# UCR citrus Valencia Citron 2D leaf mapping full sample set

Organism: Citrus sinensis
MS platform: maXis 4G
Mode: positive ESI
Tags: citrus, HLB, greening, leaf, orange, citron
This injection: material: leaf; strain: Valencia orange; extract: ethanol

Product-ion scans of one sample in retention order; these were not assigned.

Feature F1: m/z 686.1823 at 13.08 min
>50%: 686.1789 / 371.1021 / 355.0702 / 299.0613 / 225.0407 / 223.0642 | 15-50%: 684.2147 / 683.2178 / 430.0887 / 429.0855 / 373.0999 / 372.1039 / 356.0730 / 300.0618 / 298.0815 / 297.0829 / 285.0120 / 281.0500 / 266.9967 / 207.0314 | <15%: 447.0988 / 431.0876 / 374.1004 / 374.0763 / 360.0334 / 359.0190 / 357.0671 / 319.9146 / 301.0605 / 286.0095 / 283.0296 / 227.0414 / 226.0427 / 167.0534 / 149.0430 / 147.0652

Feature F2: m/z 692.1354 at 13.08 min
>50%: 692.1365 | 15-50%: 689.1787 / 373.0983 / 301.0588 / 227.0392 / 225.0437 / 223.0681 | <15%: 690.1873 / 678.1540 / 431.0837 / 429.0945 / 375.0847 / 374.0931 / 372.1077 / 371.1070 / 356.0786 / 302.0633 / 300.0626 / 299.0591 / 298.0763 / 298.0429 / 287.0169 / 285.0175 / 284.0317 / 283.0286 / 269.9732 / 267.0070 / 227.8643 / 227.0704 / 226.0286 / 224.0654 / 211.0086 / 209.0316 / 208.0294 / 207.0320 / 202.9385

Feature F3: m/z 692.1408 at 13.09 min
>50%: 692.1414 | 15-50%: 301.0618 | <15%: 690.1730 / 689.1793 / 431.0878 / 400.9831 / 375.1043 / 375.0674 / 374.0768 / 373.0891 / 372.1039 / 359.0615 / 358.0680 / 357.0696 / 356.0678 / 355.0701 / 302.0613 / 300.0608 / 299.0601 / 286.0060 / 285.0315 / 283.0462 / 269.9809 / 266.9997 / 258.9852 / 252.9638 / 227.0352 / 226.0414 / 225.0414 / 224.0672 / 223.0639 / 211.0064 / 210.0193 / 209.0056 / 208.0347 / 167.0527

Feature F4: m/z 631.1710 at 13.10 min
>50%: 631.1733 | 15-50%: 361.0305 / 357.0628 / 301.0615 | <15%: 628.1707 / 589.8564 / 544.0731 / 541.2339 / 447.1204 / 431.0846 / 417.3414 / 374.0972 / 373.1014 / 372.1132 / 371.0991 / 359.0785 / 355.0670 / 300.0662 / 299.0752 / 297.0834 / 287.0157 / 285.0092 / 281.0606 / 268.9987 / 267.1436 / 266.9980 / 266.8732 / 257.9486 / 228.0233 / 225.0693 / 212.0176 / 211.0118 / 209.0226 / 191.9054 / 148.0506 / 91.0563

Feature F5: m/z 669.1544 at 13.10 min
>50%: 371.1055 / 355.0735 / 299.0598 / 225.0441 | 15-50%: 445.1073 / 373.0997 / 358.0744 / 357.0726 / 356.0722 / 311.2864 / 303.0140 / 301.0970 / 300.0582 / 285.0079 / 284.8108 / 283.0568 / 283.0333 / 266.9987 / 263.0985 / 227.0303 / 226.0442 / 223.0600 / 207.0315 | <15%: 429.0859 / 374.1152 / 359.0292 / 341.0151 / 298.0796 / 297.0742 / 284.0334 / 269.0070 / 268.9768 / 215.9991 / 208.9942 / 188.9098 / 149.0598

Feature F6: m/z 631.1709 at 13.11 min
>50%: 631.1701 | 15-50%: 373.0966 / 357.0658 / 225.0430 | <15%: 445.1208 / 431.0896 / 374.1059 / 373.1320 / 372.0988 / 371.1011 / 361.0291 / 360.0395 / 359.0614 / 358.0595 / 355.0690 / 335.2495 / 303.0543 / 302.0697 / 301.0604 / 300.0623 / 299.0629 / 287.0058 / 286.0355 / 286.0030 / 285.0150 / 283.0273 / 281.0490 / 268.9818 / 267.9969 / 227.0405 / 226.0415 / 224.0611 / 223.0629 / 209.0114 / 207.0311 / 191.9734

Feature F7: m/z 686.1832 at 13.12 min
>50%: 355.0694 / 285.0110 / 225.0432 / 223.0642 | 15-50%: 686.1777 / 372.1036 / 371.1026 / 356.0706 / 301.0576 / 300.0599 / 299.0614 / 283.0324 / 265.0227 / 226.0418 / 209.0077 | <15%: 683.2198 / 631.1595 / 448.1026 / 445.1145 / 430.0952 / 429.1309 / 429.0836 / 373.1004 / 357.0608 / 341.0131 / 303.0154 / 302.0660 / 297.0806 / 284.0380 / 282.0533 / 281.0501 / 267.9982 / 250.9668 / 248.9894 / 224.0773 / 167.0560

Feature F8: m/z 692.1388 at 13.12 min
>50%: 692.1370 | 15-50%: 287.0094 / 225.0442 / 223.0647 | <15%: 689.1802 / 635.8665 / 632.1611 / 631.1749 / 521.3537 / 418.9860 / 375.1068 / 373.1072 / 373.0854 / 372.1157 / 358.0708 / 357.0723 / 355.0589 / 352.1908 / 317.8707 / 303.0575 / 303.0166 / 300.0584 / 299.0617 / 297.0947 / 286.0110 / 285.0119 / 284.0280 / 283.0443 / 270.9743 / 268.9798 / 227.0483 / 207.0281 / 190.9009 / 174.9846 / 167.0410 / 151.0177

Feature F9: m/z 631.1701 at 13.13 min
>50%: 631.1694 | <15%: 448.1176 / 447.1150 / 446.1191 / 433.0405 / 432.0823 / 431.0954 / 417.0273 / 373.1021 / 372.1033 / 371.1001 / 363.0310 / 358.0536 / 357.0591 / 356.0656 / 355.0732 / 343.0213 / 301.0604 / 300.0650 / 299.0672 / 298.0859 / 297.0741 / 286.0099 / 285.0148 / 283.0654 / 283.0343 / 248.9896 / 241.0871 / 228.0384 / 227.0540 / 227.0281 / 226.0365 / 225.0423 / 224.0595 / 223.0615 / 209.0295

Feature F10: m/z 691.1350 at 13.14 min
>50%: 691.1357 | 15-50%: 357.0663 / 299.0613 / 225.0429 | <15%: 631.1648 / 431.0888 / 375.0753 / 374.0954 / 373.0971 / 372.1044 / 371.1007 / 361.0325 / 360.0295 / 359.0236 / 358.0642 / 356.0720 / 355.0664 / 326.8878 / 310.3080 / 301.0533 / 300.0650 / 297.0820 / 287.0085 / 286.0052 / 285.0065 / 283.0453 / 281.0456 / 269.9761 / 268.9937 / 227.0446 / 226.0374 / 224.0673 / 223.0609 / 210.0043 / 190.8983 / 149.0441

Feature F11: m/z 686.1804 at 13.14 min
>50%: 371.1009 / 355.0701 / 299.0624 / 285.0087 / 225.0420 / 223.0616 | 15-50%: 373.0899 / 372.0991 / 359.0290 / 357.0630 / 356.0666 / 300.0627 / 297.0789 / 283.0281 / 281.0516 / 268.9769 / 266.9964 / 226.0417 / 209.0101 / 207.0315 | <15%: 686.1861 / 431.0897 / 430.1049 / 429.0872 / 374.0917 / 303.0201 / 301.0608 / 298.0845 / 267.9949 / 265.0181 / 227.0168 / 224.0647 / 196.9707 / 190.9991 / 149.0446 / 119.0811

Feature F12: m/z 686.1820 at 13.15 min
>50%: 371.0994 / 355.0680 / 299.0614 | 15-50%: 686.1837 / 373.0954 / 372.1025 / 357.0644 / 356.0691 / 300.0620 / 297.0814 / 285.0073 / 281.0505 / 225.0415 / 223.0616 | <15%: 445.1181 / 431.0925 / 430.0906 / 429.0862 / 374.0777 / 359.0242 / 355.0164 / 310.3136 / 303.0219 / 301.0620 / 298.0847 / 287.0140 / 286.0083 / 283.0303 / 268.9741 / 268.0005 / 267.0032 / 227.0230 / 226.0350 / 224.0632 / 209.0091 / 207.0295

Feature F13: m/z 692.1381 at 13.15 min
>50%: 692.1370 | <15%: 689.2123 / 689.1560 / 449.0941 / 375.0837 / 374.0953 / 373.0999 / 372.0979 / 371.1014 / 361.0269 / 358.0716 / 357.0768 / 356.0681 / 355.0717 / 342.0286 / 301.0548 / 300.0557 / 299.0597 / 298.0845 / 297.0892 / 287.0004 / 284.9973 / 284.0324 / 283.0432 / 266.9960 / 265.0221 / 252.9641 / 227.0396 / 226.0411 / 225.0445 / 224.0633 / 223.0647 / 211.0100 / 209.0095 / 202.2454 / 92.0562

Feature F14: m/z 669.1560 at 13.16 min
>50%: 355.0685 / 299.0566 | 15-50%: 372.1070 / 371.0997 / 356.0730 / 297.0876 / 285.0084 / 281.0484 / 225.0443 / 223.0628 | <15%: 631.6475 / 430.0828 / 429.0955 / 373.0937 / 370.3154 / 360.0321 / 359.0294 / 357.0657 / 312.9500 / 302.0685 / 300.0605 / 299.0952 / 287.0006 / 283.0443 / 268.9789 / 266.9962 / 265.0187 / 227.0358 / 222.9326 / 213.0062 / 209.0744 / 209.0083 / 207.0325 / 167.0569 / 102.0702 / 91.0494

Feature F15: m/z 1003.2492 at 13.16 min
>50%: 1003.2460 | 15-50%: 429.0894 / 372.0920 / 371.0982 / 359.0266 / 356.0711 / 355.0695 / 299.0598 / 285.0076 / 266.9946 / 149.0435 | <15%: 999.2983 / 448.1180 / 447.1150 / 446.1119 / 445.1329 / 431.0978 / 373.1646 / 373.0963 / 360.0439 / 357.0661 / 317.8831 / 301.0566 / 300.0629 / 299.0217 / 298.0793 / 297.0717 / 286.0040 / 284.0265 / 283.0264 / 281.0469 / 247.0120 / 227.0155 / 226.0358 / 224.0506 / 207.0262

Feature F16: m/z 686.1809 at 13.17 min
>50%: 371.0982 / 355.0694 / 299.0608 / 225.0429 / 223.0614 | 15-50%: 429.0873 / 372.0970 / 359.0254 / 357.0661 / 356.0699 / 301.0589 / 300.0560 / 298.0851 / 297.0767 / 285.0059 / 281.0498 / 266.9960 / 209.0124 | <15%: 686.1710 / 432.0942 / 431.0673 / 374.0800 / 373.0961 / 373.0871 / 302.0630 / 284.0295 / 283.0270 / 282.0566 / 268.9707 / 267.9999 / 265.0047 / 227.0358 / 226.0412 / 224.0670 / 207.0297 / 190.9997

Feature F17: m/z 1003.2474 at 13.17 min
>50%: 1003.2464 | 15-50%: 445.1230 / 373.0990 / 372.0982 / 371.0997 / 360.0273 / 359.0220 / 356.0710 / 355.0707 / 299.0579 / 297.0863 / 281.0508 / 266.9948 | <15%: 999.2714 / 993.0967 / 760.0384 / 503.1097 / 487.9505 / 448.1202 / 429.0922 / 417.0346 / 362.0269 / 359.7559 / 353.8866 / 344.9727 / 341.0158 / 325.9826 / 283.0091 / 240.0849 / 225.0321 / 224.0647 / 223.0609 / 221.0872 / 208.8064 / 205.0867 / 101.0680

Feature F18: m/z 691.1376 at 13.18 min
>50%: 691.1369 | 15-50%: 299.0603 | <15%: 688.5204 / 688.2339 / 687.4628 / 628.7625 / 448.1068 / 433.0823 / 432.0859 / 431.0874 / 430.0917 / 429.0895 / 374.0914 / 373.0940 / 372.0960 / 371.0984 / 358.0651 / 357.0616 / 356.0682 / 355.0712 / 301.0634 / 300.0654 / 298.0871 / 297.0786 / 287.0035 / 286.0105 / 285.0261 / 285.0040 / 227.0352 / 226.0374 / 225.0545 / 224.0626 / 223.0640 / 208.0346 / 207.0291 / 95.0829

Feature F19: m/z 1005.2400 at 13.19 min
>50%: 1005.2368 / 1003.2460 | 15-50%: 429.0966 / 372.1027 | <15%: 1003.4556 / 748.9728 / 740.6556 / 728.1530 / 717.6484 / 681.4821 / 595.1928 / 589.5095 / 587.5959 / 587.5436 / 505.1089 / 504.1031 / 452.7478 / 448.0969 / 445.1273 / 361.0149 / 357.0662 / 356.0720 / 355.0773 / 301.0613 / 300.8851 / 299.0727 / 297.7362 / 287.0024 / 269.0167 / 265.0391 / 226.0412 / 225.0446 / 209.0404 / 169.0507 / 151.0474 / 149.0410

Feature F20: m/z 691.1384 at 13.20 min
>50%: 691.1403 | 15-50%: 373.0971 | <15%: 688.4932 / 688.4621 / 688.1892 / 524.0973 / 490.0781 / 450.0785 / 431.0748 / 374.1004 / 372.0914 / 371.1012 / 360.0388 / 357.0677 / 356.0825 / 355.0721 / 301.0525 / 300.0799 / 299.0869 / 297.0795 / 282.0494 / 265.0210 / 227.0403 / 226.0431 / 225.0576 / 224.0620 / 223.0572 / 208.9074 / 208.0316 / 206.9225 / 190.9005 / 179.0948 / 168.0336 / 149.0600 / 125.0817 / 99.0489

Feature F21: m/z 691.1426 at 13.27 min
>50%: 691.1384 | 15-50%: 689.2200 / 361.0226 / 352.9720 / 300.0567 / 299.0573 / 286.0233 / 281.0549 / 227.0365 / 190.8995 / 167.0535 | <15%: 657.2294 / 606.0571 / 564.0737 / 506.0901 / 491.0411 / 489.0388 / 480.9620 / 437.8207 / 431.0830 / 397.3596 / 358.7571 / 301.0520 / 283.0424 / 282.9915 / 276.9005 / 271.0754 / 244.9153 / 240.0896 / 225.0546 / 225.0386 / 224.0579 / 216.0050 / 208.9994 / 193.1478 / 97.1000

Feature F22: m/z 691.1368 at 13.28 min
>50%: 691.1348 | 15-50%: 223.0688 | <15%: 688.4728 / 581.0982 / 516.8041 / 493.2925 / 490.0871 / 475.2981 / 431.0779 / 419.2403 / 373.0879 / 363.1705 / 358.8210 / 313.0628 / 301.0735 / 299.0866 / 299.0605 / 298.0797 / 297.0754 / 284.0399 / 282.0590 / 268.0187 / 266.9977 / 226.0408 / 225.0776 / 225.0277 / 224.0651 / 213.0437 / 210.0251 / 207.0313 / 205.1321 / 192.9114 / 191.9986 / 175.1241 / 149.0530 / 80.9469

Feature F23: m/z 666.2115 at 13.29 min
>50%: 666.2162 / 650.1844 / 299.0597 / 225.0420 | 15-50%: 651.1736 / 649.1812 / 633.1453 / 400.9738 / 357.0711 / 356.0704 / 285.0088 / 281.0478 / 227.0269 / 223.0605 / 207.0295 | <15%: 653.1816 / 461.3901 / 419.0028 / 413.1042 / 411.0929 / 409.0656 / 402.9778 / 385.9496 / 371.0958 / 355.0607 / 301.0669 / 291.1567 / 286.0064 / 283.0398 / 239.0862 / 226.0533 / 226.0312 / 223.1469 / 209.0150 / 167.0598 / 91.0555

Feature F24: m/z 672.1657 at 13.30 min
>50%: 672.1639 | <15%: 670.2048 / 669.3396 / 669.2325 / 669.1948 / 664.4196 / 655.1533 / 652.6487 / 566.0564 / 373.1010 / 371.0912 / 360.0287 / 339.0877 / 339.0640 / 299.0458 / 298.7578 / 285.0049 / 270.9683 / 268.9734 / 266.0220 / 240.9368 / 239.0990 / 228.0290 / 227.0407 / 226.0420 / 225.0364 / 223.0573 / 221.0864 / 215.9967 / 210.0048 / 209.0288 / 207.0331 / 206.9942 / 167.0509 / 133.0140 / 121.0542

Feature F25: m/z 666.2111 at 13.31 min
>50%: 666.2139 / 649.1854 / 225.0435 / 223.0629 | 15-50%: 651.1852 / 650.1848 / 635.1556 / 633.1502 / 355.0683 / 299.0642 / 297.0869 / 285.0114 / 266.9962 / 261.0727 / 226.0440 / 207.0295 | <15%: 652.1786 / 634.1525 / 579.1069 / 418.9952 / 372.0943 / 371.0979 / 356.0679 / 344.9714 / 300.0659 / 283.0388 / 281.0516 / 267.9940 / 239.0967 / 227.0434 / 224.0668 / 209.0378 / 209.0100 / 205.0695 / 169.0526 / 167.0486

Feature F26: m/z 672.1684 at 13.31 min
>50%: 672.1661 | 15-50%: 225.0369 | <15%: 670.2114 / 669.2071 / 652.1868 / 637.1473 / 531.4901 / 510.0442 / 477.9719 / 445.1158 / 374.1191 / 359.0396 / 356.0763 / 303.1623 / 301.0561 / 299.0553 / 288.0357 / 286.0009 / 285.0336 / 281.0491 / 268.9780 / 267.9919 / 267.0024 / 261.0822 / 240.0933 / 226.0430 / 224.9834 / 210.0235 / 208.0334 / 207.8480 / 207.0316 / 191.0088 / 168.0568 / 152.9687 / 149.0416 / 80.9471

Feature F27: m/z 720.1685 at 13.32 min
>50%: 720.1670 | 15-50%: 691.1370 / 431.0858 / 430.0930 / 361.0252 / 359.0215 / 227.0404 / 225.0414 | <15%: 717.5757 / 434.0999 / 432.0975 / 430.7890 / 429.0876 / 361.2404 / 357.0732 / 355.0618 / 347.7747 / 337.9015 / 327.1447 / 326.9825 / 326.1208 / 324.9857 / 283.0353 / 251.9651 / 243.1746 / 240.1089 / 240.0921 / 239.0800 / 215.9933 / 210.0301 / 165.0791 / 149.0620 / 117.0915 / 115.1115 / 90.9738 / 81.0331

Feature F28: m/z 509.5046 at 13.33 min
>50%: 509.5078 / 282.2799 / 254.2439 | 15-50%: 299.2976 / 283.2831 / 281.2967 / 272.2747 / 255.2592 / 253.2647 / 226.2195 | <15%: 506.2704 / 474.0283 / 471.4115 / 395.8155 / 385.9538 / 381.7982 / 341.1487 / 310.3094 / 299.1277 / 271.2764 / 256.2576 / 227.2214 / 225.2300 / 184.8867 / 97.1010

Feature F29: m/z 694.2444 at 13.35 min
>50%: 694.2349 / 691.1385 / 355.0717 / 299.0595 | 15-50%: 692.1383 / 578.1305 / 565.0643 / 445.1215 / 419.0039 / 372.1031 / 371.0967 / 357.0589 / 356.0716 / 328.2622 / 300.0644 / 289.1105 / 285.0009 / 281.0450 / 266.9996 / 240.1031 / 239.0999 / 225.0426 / 207.0378 / 190.9012 / 84.0904 | <15%: 622.2613 / 577.1376 / 504.1074 / 368.7357 / 361.0243 / 302.0573 / 301.0318 / 267.9995 / 241.0927 / 87.0368 / 83.0869

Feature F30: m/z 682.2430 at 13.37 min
>50%: 225.0400 | 15-50%: 371.1013 / 356.0649 / 355.0725 / 299.0640 / 277.1102 / 227.0417 / 227.0177 / 226.0416 / 207.0318 | <15%: 682.2453 / 578.1199 / 577.1254 / 446.1306 / 445.1208 / 431.0818 / 373.1012 / 372.0893 / 367.1216 / 360.0276 / 308.8212 / 285.0138 / 284.8002 / 283.0362 / 281.0525 / 279.1169 / 278.1046 / 266.9947 / 228.0275 / 226.0198 / 223.0698 / 209.0565 / 209.0038 / 208.0278 / 149.0339 / 147.0634

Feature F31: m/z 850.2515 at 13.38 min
>50%: 371.1022 / 355.0709 / 299.0609 / 285.0105 | 15-50%: 446.1211 / 445.1193 / 372.1006 / 359.0293 / 357.0637 / 356.0686 / 300.0633 / 281.0520 / 266.9995 / 225.0429 / 223.0652 / 149.0431 | <15%: 503.1084 / 447.1174 / 430.0813 / 429.0847 / 373.1026 / 361.0232 / 360.0290 / 342.0197 / 341.0175 / 301.0553 / 297.0789 / 287.0084 / 286.0093 / 283.0321 / 269.9808 / 268.9991 / 268.9836 / 226.0407 / 207.0324 / 167.0525

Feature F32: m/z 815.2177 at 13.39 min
>50%: 355.0671 / 299.0614 | 15-50%: 415.0381 / 359.0287 / 357.0668 / 356.0750 / 344.9784 / 300.0592 / 285.0037 / 281.0538 / 267.0007 / 239.0938 / 225.0409 / 221.0825 / 167.0569 | <15%: 578.1224 / 504.1155 / 491.0705 / 429.0932 / 418.9883 / 402.9724 / 400.9876 / 373.0737 / 360.0187 / 358.0736 / 301.0560 / 295.1152 / 283.0319 / 282.0523 / 268.9819 / 265.0215 / 243.0561 / 227.0195 / 209.0120 / 207.0291 / 149.0474

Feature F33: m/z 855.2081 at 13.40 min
>50%: 855.2074 | 15-50%: 372.1031 / 371.0997 / 355.0705 | <15%: 447.1170 / 446.1195 / 445.1187 / 431.0852 / 430.0851 / 429.0882 / 375.0787 / 374.0964 / 373.0965 / 361.0275 / 360.0281 / 359.0280 / 358.0672 / 357.0634 / 356.0695 / 301.0639 / 300.0653 / 299.0616 / 298.0796 / 297.0827 / 286.0135 / 285.0079 / 283.0294 / 281.0521 / 267.0030 / 227.0442 / 226.0406 / 225.0458 / 224.0592 / 223.0630 / 167.0542 / 149.0448

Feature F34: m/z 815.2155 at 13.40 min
>50%: 357.0679 / 355.0701 / 299.0626 | 15-50%: 504.0991 / 356.0695 / 300.0596 / 285.0068 / 239.0901 / 225.0405 / 149.0434 | <15%: 813.5160 / 812.9158 / 581.0966 / 577.1311 / 561.1219 / 503.1161 / 452.5412 / 430.0871 / 416.1289 / 415.0304 / 400.9779 / 346.9744 / 344.9697 / 343.0085 / 341.0207 / 326.9807 / 324.1501 / 301.0632 / 295.1029 / 286.0073 / 283.0283 / 281.0631 / 269.0010 / 268.9711 / 222.1220 / 209.0103

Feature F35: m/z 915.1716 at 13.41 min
>50%: 915.1625 | 15-50%: 912.4677 / 857.1900 / 855.2107 / 655.1075 / 654.1165 / 639.0952 / 581.1049 / 580.1063 / 567.0397 / 565.9680 / 563.0793 / 462.9406 / 415.0347 / 359.0316 / 356.0674 / 299.0597 / 286.0085 / 246.9173 / 225.0399 / 224.0605 / 147.0801 / 123.0382 | <15%: 911.2912 / 719.4871 / 545.9728 / 434.9971 / 416.0382 / 371.1078 / 356.1025 / 320.2244 / 319.9363 / 298.0700 / 237.9707 / 167.0580 / 148.0676

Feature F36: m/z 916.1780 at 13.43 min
>50%: 916.1829 | 15-50%: 789.9769 / 677.9877 / 579.1228 / 460.9666 / 433.9460 / 431.0814 / 416.0314 / 372.0957 / 298.1057 / 254.9728 / 247.9325 / 245.9412 / 225.0489 / 177.0760 | <15%: 856.2075 / 711.1111 / 638.0021 / 587.5441 / 584.7530 / 580.8136 / 565.9745 / 565.3929 / 551.7698 / 479.2627 / 461.9816 / 448.1008 / 343.1256 / 341.9402 / 300.0685 / 268.9734 / 264.9701 / 247.8971 / 239.0925 / 226.0361 / 223.0630

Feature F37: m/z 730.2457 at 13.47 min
>50%: 430.0856 / 429.0884 / 372.1063 / 371.0955 / 355.0713 / 299.0625 / 285.0066 / 223.0590 | 15-50%: 447.1204 / 446.1183 / 445.1194 / 431.0865 / 378.1329 / 374.1023 / 373.0991 / 360.0266 / 359.0337 / 340.0711 / 324.9853 / 301.0628 / 297.0801 / 281.0531 / 266.9975 / 251.0958 / 239.0984 / 225.0415 / 221.0834 / 207.0310 / 167.0567 / 151.0204 | <15%: 409.0080 / 357.0547 / 356.0410 / 351.2383 / 293.1314 / 93.0527

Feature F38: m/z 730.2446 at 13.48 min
>50%: 429.0871 / 371.1038 / 359.0267 / 355.0693 / 299.0580 / 223.0615 | 15-50%: 446.1245 / 445.1274 / 431.0890 / 430.0888 / 373.0984 / 372.1020 / 357.0663 / 356.0638 / 301.0614 / 297.0836 / 285.0090 / 266.9992 / 251.0923 / 225.0432 / 167.0543 / 149.0435 | <15%: 728.5011 / 651.1512 / 520.1375 / 447.1097 / 418.9919 / 360.0300 / 341.0126 / 300.0579 / 298.0789 / 282.0437 / 281.0515 / 240.0929 / 227.0278 / 207.0282

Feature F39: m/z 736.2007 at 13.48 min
>50%: 736.2092 | 15-50%: 432.0818 / 373.1021 / 362.0273 / 361.0262 / 358.0660 / 300.0581 / 286.0094 / 227.0449 / 225.0237 / 223.0630 / 195.0779 | <15%: 733.2369 / 687.5125 / 653.3007 / 608.4984 / 589.5636 / 545.3687 / 456.2094 / 449.1480 / 447.2922 / 430.0641 / 375.0957 / 356.0927 / 355.0609 / 343.9965 / 343.0129 / 301.0493 / 301.0146 / 288.0001 / 287.0113 / 270.0190 / 266.9917 / 259.9404 / 209.0115 / 151.1012

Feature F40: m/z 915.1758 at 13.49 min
>50%: 915.1801 | 15-50%: 580.1199 / 579.1051 / 300.0630 / 281.0560 | <15%: 911.5722 / 911.2478 / 911.2013 / 730.1271 / 727.1285 / 677.9742 / 677.4952 / 653.1312 / 637.1149 / 614.6779 / 584.1046 / 573.0918 / 478.9788 / 477.0113 / 472.9015 / 434.0549 / 429.0834 / 418.0356 / 404.9846 / 400.9966 / 362.7944 / 355.0628 / 331.2112 / 286.0123 / 271.9744 / 261.1082 / 256.9118 / 229.9224 / 175.0338 / 147.0623 / 101.1025
